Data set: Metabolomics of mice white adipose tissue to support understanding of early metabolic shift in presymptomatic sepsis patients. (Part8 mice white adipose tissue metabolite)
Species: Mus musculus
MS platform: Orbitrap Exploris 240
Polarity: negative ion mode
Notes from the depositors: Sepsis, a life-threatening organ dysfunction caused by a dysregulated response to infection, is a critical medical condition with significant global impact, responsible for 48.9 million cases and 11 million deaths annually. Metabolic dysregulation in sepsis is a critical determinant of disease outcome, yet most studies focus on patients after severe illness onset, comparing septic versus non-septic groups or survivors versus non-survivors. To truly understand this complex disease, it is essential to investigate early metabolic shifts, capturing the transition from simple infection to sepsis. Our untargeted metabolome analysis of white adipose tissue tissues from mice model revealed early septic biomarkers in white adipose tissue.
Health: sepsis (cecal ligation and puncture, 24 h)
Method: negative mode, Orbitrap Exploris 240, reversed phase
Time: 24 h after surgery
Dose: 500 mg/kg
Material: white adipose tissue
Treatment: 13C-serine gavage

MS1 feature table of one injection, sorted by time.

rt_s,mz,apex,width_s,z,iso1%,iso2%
402,487.109,7.6e4,3,-,-,-
402,378.203,7.1e4,2,-,-,-
402,535.266,4.9e4,3,-,-,-
402,409.091,4.5e4,3,-,-,-
403,433.126,1.1e5,3,-,-,-
403,577.300,6.8e4,3,-,-,-
403,355.111,5.9e4,4,-,-,-
404,273.146,2.2e5,3,-,-,-
404,392.183,9.3e4,3,-,-,-
404,331.906,2.0e5,4,-,-,-
404,357.011,1.6e5,7,1,16,-
404,415.220,1.3e5,3,-,-,-
404,278.995,1.1e5,6,-,-,-
404,529.213,1.0e5,3,-,-,-
404,333.903,7.1e4,5,-,-,-
404,131.071,6.7e4,4,-,-,-
404,478.181,6.1e4,4,-,-,-
404,405.251,5.7e4,5,-,-,-
404,478.213,5.1e4,4,-,-,-
404,539.956,4.7e4,3,-,-,-
404,280.992,4.5e4,8,-,-,-
405,121.029,2.4e5,3,-,-,-
405,364.188,2.3e5,5,1,23,-
405,371.230,2.2e5,3,-,-,-
405,565.177,2.1e5,3,-,-,-
405,451.183,1.8e5,2,-,-,-
405,514.180,1.6e5,3,-,-,-
405,401.241,1.4e5,3,-,-,-
405,464.165,1.2e5,3,-,-,-
405,384.250,5.9e4,3,-,-,-
405,243.018,5.7e4,3,-,-,-
405,158.082,5.4e4,7,-,-,-
406,334.177,3.0e5,3,1,21,-
406,589.300,2.1e5,3,1,25,-
406,243.135,2.0e5,3,-,-,-
406,625.276,1.7e5,3,-,-,-
406,207.012,1.4e5,3,-,-,-
406,703.292,1.2e5,3,-,-,-
406,652.295,1.1e5,3,1,34,-
406,452.238,1.1e5,3,-,-,-
